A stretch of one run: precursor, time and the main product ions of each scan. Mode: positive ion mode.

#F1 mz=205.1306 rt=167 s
101.017: 107,
102.995: 124,
119.027: 51,
121.011: 107,
121.964: 72,
145.010: 382,
158.003: 40,
163.017: 1000,
178.128: 51,
181.031: 222,
205.130: 126

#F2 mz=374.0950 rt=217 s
106.995: 48,
108.043: 91,
135.055: 302,
148.066: 171,
149.068: 47,
149.129: 58,
162.079: 210,
163.084: 333,
164.085: 47,
177.044: 55,
182.049: 160,
194.050: 322,
195.051: 139,
209.056: 38,
226.941: 56,
227.027: 40,
242.052: 690,
243.054: 90,
244.050: 70,
245.069: 42,
349.223: 51,
374.096: 1000

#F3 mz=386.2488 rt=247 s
157.081: 66,
178.116: 126,
183.148: 60,
184.156: 48,
201.038: 67,
205.085: 67,
205.132: 1000,
206.135: 132,
223.096: 97,
233.080: 81,
239.068: 70,
273.110: 48,
301.112: 104,
328.105: 71,
329.085: 45

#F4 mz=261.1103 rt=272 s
98.977: 49,
105.068: 68,
119.078: 65,
128.142: 61,
133.053: 79,
135.056: 74,
150.100: 65,
163.015: 59,
177.034: 47,
182.972: 52,
200.985: 45,
231.095: 74,
241.007: 63,
241.115: 55,
243.005: 67,
259.138: 87,
261.109: 1000

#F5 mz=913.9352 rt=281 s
111.042: 199,
129.054: 156,
150.053: 112,
153.054: 112,
168.066: 114,
171.063: 168,
189.075: 1000,
231.084: 226,
245.108: 106,
357.176: 189,
358.158: 451,
359.157: 148,
400.173: 135,
419.237: 164,
479.250: 242,
725.862: 232,
726.357: 108,
806.463: 189,
807.473: 110,
819.904: 113,
836.407: 175,
913.943: 145

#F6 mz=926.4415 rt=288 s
111.043: 39,
139.073: 51,
153.054: 89,
171.062: 38,
189.075: 143,
231.086: 203,
232.092: 47,
288.108: 45,
316.187: 52,
357.170: 37,
368.255: 37,
383.202: 46,
400.171: 80,
402.192: 62,
419.147: 81,
433.688: 48,
740.365: 72,
790.012: 38,
864.385: 48,
922.010: 1000,
923.010: 682,
924.014: 330

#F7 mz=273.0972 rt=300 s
132.958: 67,
191.973: 59,
233.081: 70,
251.090: 63,
253.142: 72,
255.105: 71,
262.146: 84,
266.085: 50,
271.129: 65,
271.190: 1000

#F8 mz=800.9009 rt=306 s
111.043: 155,
129.053: 205,
150.058: 141,
171.061: 77,
186.071: 75,
189.076: 1000,
190.083: 174,
229.120: 101,
273.097: 109,
288.107: 73,
310.225: 80,
312.205: 73,
377.155: 70,
383.195: 106,
384.177: 500,
423.305: 87,
441.310: 174,
488.310: 79,
491.676: 82,
537.388: 88,
613.337: 114,
653.602: 70

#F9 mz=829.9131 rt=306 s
111.045: 96,
129.054: 156,
171.064: 137,
189.077: 1000,
190.081: 170,
286.138: 80,
299.117: 80,
310.212: 66,
328.226: 87,
359.143: 81,
377.145: 156,
413.313: 82,
423.294: 125,
441.198: 471,
441.307: 211,
442.196: 223,
442.308: 85,
526.401: 62,
554.390: 73,
632.826: 76,
641.343: 135,
641.842: 167

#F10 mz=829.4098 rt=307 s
111.043: 91,
127.038: 90,
129.056: 369,
131.082: 72,
150.055: 112,
189.076: 1000,
190.079: 82,
231.089: 79,
286.138: 60,
288.106: 88,
310.208: 126,
328.222: 100,
377.146: 83,
423.297: 130,
441.199: 805,
441.307: 157,
442.198: 161,
442.307: 63,
526.394: 98,
554.389: 145,
641.345: 87,
641.848: 128

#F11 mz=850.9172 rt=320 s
111.044: 82,
127.036: 101,
153.054: 467,
156.062: 64,
171.064: 167,
189.077: 79,
210.079: 88,
231.087: 1000,
232.087: 218,
273.096: 129,
284.199: 88,
286.137: 85,
328.219: 70,
423.301: 70,
424.300: 73,
441.197: 686,
441.310: 154,
442.205: 191,
554.277: 75,
554.387: 70,
555.389: 77,
808.006: 118

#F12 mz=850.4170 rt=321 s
111.044: 201,
150.053: 62,
153.055: 271,
154.056: 133,
171.065: 97,
189.082: 67,
213.074: 63,
231.087: 1000,
232.086: 159,
286.142: 73,
288.110: 59,
310.217: 129,
311.210: 70,
423.289: 66,
441.196: 259,
441.310: 82,
442.200: 157,
442.311: 74,
536.365: 59,
554.394: 105,
641.337: 59,
808.003: 137

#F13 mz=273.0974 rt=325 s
133.099: 67,
158.152: 44,
172.130: 67,
210.948: 40,
211.213: 47,
253.136: 45,
256.103: 39,
257.117: 44,
262.139: 81,
271.131: 35,
271.189: 1000

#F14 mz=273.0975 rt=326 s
124.026: 39,
133.062: 35,
141.055: 35,
145.106: 30,
153.057: 52,
156.109: 38,
158.153: 31,
197.098: 35,
213.047: 38,
229.159: 36,
244.132: 33,
257.245: 35,
262.145: 31,
271.189: 1000

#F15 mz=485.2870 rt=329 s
202.977: 239,
212.122: 205,
233.075: 212,
247.130: 249,
253.071: 201,
261.109: 529,
262.111: 239,
272.945: 235,
275.086: 491,
287.250: 201,
306.269: 225,
319.240: 239,
401.224: 198,
405.173: 215,
412.278: 468,
413.270: 300,
431.303: 293,
448.295: 396,
466.313: 1000,
470.290: 437,
471.290: 242,
485.280: 225

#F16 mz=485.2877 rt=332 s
139.110: 182,
159.119: 227,
199.153: 156,
233.074: 256,
261.108: 1000,
264.243: 196,
265.139: 176,
281.078: 165,
293.234: 196,
319.243: 301,
337.251: 222,
354.155: 179,
402.683: 190,
412.280: 398,
413.271: 457,
414.311: 170,
430.297: 472,
448.306: 338,
466.318: 361,
467.325: 219,
470.280: 196,
483.246: 188

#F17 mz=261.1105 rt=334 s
91.054: 37,
97.995: 47,
123.078: 44,
149.117: 45,
189.087: 30,
205.013: 44,
236.955: 37,
239.173: 43,
251.117: 44,
259.094: 122,
259.127: 37,
259.169: 70,
259.210: 88,
261.111: 1000

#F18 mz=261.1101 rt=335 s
120.089: 61,
159.001: 45,
163.115: 47,
189.081: 59,
205.160: 60,
225.162: 63,
241.145: 59,
248.157: 58,
259.092: 79,
259.168: 43,
259.210: 72,
261.111: 1000

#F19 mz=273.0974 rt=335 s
111.048: 55,
145.104: 65,
171.140: 67,
185.061: 109,
194.086: 66,
194.201: 57,
201.160: 48,
221.104: 78,
233.125: 71,
250.185: 67,
253.138: 72,
255.086: 48,
255.201: 65,
257.120: 92,
257.162: 79,
270.955: 71,
271.149: 80,
271.189: 1000

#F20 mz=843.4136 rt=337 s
111.044: 161,
112.049: 55,
153.055: 485,
154.060: 78,
171.069: 72,
225.125: 84,
254.132: 59,
273.098: 1000,
274.102: 164,
281.205: 60,
310.206: 80,
328.220: 50,
384.176: 332,
385.180: 104,
412.284: 58,
430.285: 57,
461.163: 64,
466.318: 53,
488.298: 134,
554.390: 66,
555.433: 67,
631.552: 63

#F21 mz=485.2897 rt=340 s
199.160: 210,
200.150: 175,
211.148: 163,
213.160: 213,
227.141: 173,
227.181: 180,
231.173: 184,
261.111: 324,
319.243: 225,
337.253: 778,
338.262: 180,
412.283: 1000,
413.277: 887,
430.292: 667,
431.292: 168,
448.302: 570,
449.307: 277,
466.313: 773,
467.322: 236,
468.323: 426,
470.289: 329,
485.286: 229

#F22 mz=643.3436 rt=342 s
119.084: 49,
207.138: 39,
237.118: 63,
246.118: 65,
311.190: 34,
315.129: 43,
329.181: 35,
331.145: 38,
332.092: 38,
332.986: 32,
333.168: 1000,
334.171: 211,
335.183: 90,
335.246: 42,
337.105: 308,
338.101: 60,
455.212: 77,
462.878: 51,
613.274: 49,
622.315: 54

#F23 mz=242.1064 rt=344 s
140.012: 592,
149.060: 437,
151.074: 553,
167.069: 1000,
169.014: 456,
189.059: 447,
209.154: 563,
210.142: 563,
218.062: 534,
222.190: 485,
223.026: 689,
223.166: 602,
225.149: 437,
240.162: 815,
242.109: 456

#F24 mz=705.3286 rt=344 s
163.113: 207,
261.079: 346,
279.091: 659,
280.091: 130,
297.102: 373,
357.090: 138,
375.103: 315,
393.114: 290,
413.157: 84,
427.142: 76,
463.139: 65,
483.207: 1000,
484.209: 342,
485.209: 67,
503.257: 65,
505.139: 134,
541.164: 147,
597.227: 238,
598.230: 86,
653.289: 342,
654.288: 79,
691.350: 68

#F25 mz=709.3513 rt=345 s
149.060: 216,
163.112: 503,
164.115: 230,
261.080: 238,
279.090: 188,
297.100: 251,
357.090: 532,
375.100: 668,
393.114: 1000,
394.114: 208,
413.154: 262,
431.156: 185,
483.204: 325,
484.208: 396,
505.143: 560,
523.151: 178,
541.162: 612,
542.170: 157,
597.226: 234,
598.230: 331,
653.287: 564,
709.351: 317

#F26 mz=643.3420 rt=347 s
163.114: 32,
315.155: 44,
333.167: 1000,
334.170: 208,
335.185: 32,
336.187: 59,
336.235: 37,
337.102: 228,
338.106: 86,
350.165: 32

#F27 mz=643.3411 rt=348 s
206.782: 56,
238.119: 36,
277.104: 65,
317.172: 77,
331.166: 52,
332.179: 44,
333.168: 1000,
334.171: 390,
335.183: 156,
337.106: 502,
337.161: 35,
337.195: 57,
338.108: 92,
349.164: 58,
383.203: 42,
419.142: 58,
441.290: 39,
471.682: 60

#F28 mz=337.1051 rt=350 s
139.077: 23,
175.114: 23,
224.125: 36,
227.049: 27,
236.875: 33,
265.108: 27,
266.158: 21,
277.147: 25,
293.174: 35,
334.174: 36,
335.184: 161,
335.263: 23,
337.104: 1000

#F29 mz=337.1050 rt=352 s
161.097: 26,
163.112: 27,
177.129: 34,
233.119: 27,
252.967: 40,
261.215: 23,
281.061: 38,
291.189: 30,
293.172: 50,
317.211: 32,
334.164: 45,
335.181: 284,
335.264: 31,
337.105: 1000

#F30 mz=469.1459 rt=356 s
147.103: 39,
206.102: 39,
233.077: 118,
245.109: 57,
277.069: 26,
287.049: 30,
287.162: 48,
305.194: 38,
337.105: 28,
349.133: 36,
368.149: 28,
381.092: 51,
469.148: 1000

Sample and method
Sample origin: Tunicata
Instrument: Bruker Maxis qTOF
Preparation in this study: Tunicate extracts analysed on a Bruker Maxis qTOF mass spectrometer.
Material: tunicate extract
Method: Bruker Maxis qTOF
Setting: South Africa marine collection
Title: South African Tunicate Collection
Repository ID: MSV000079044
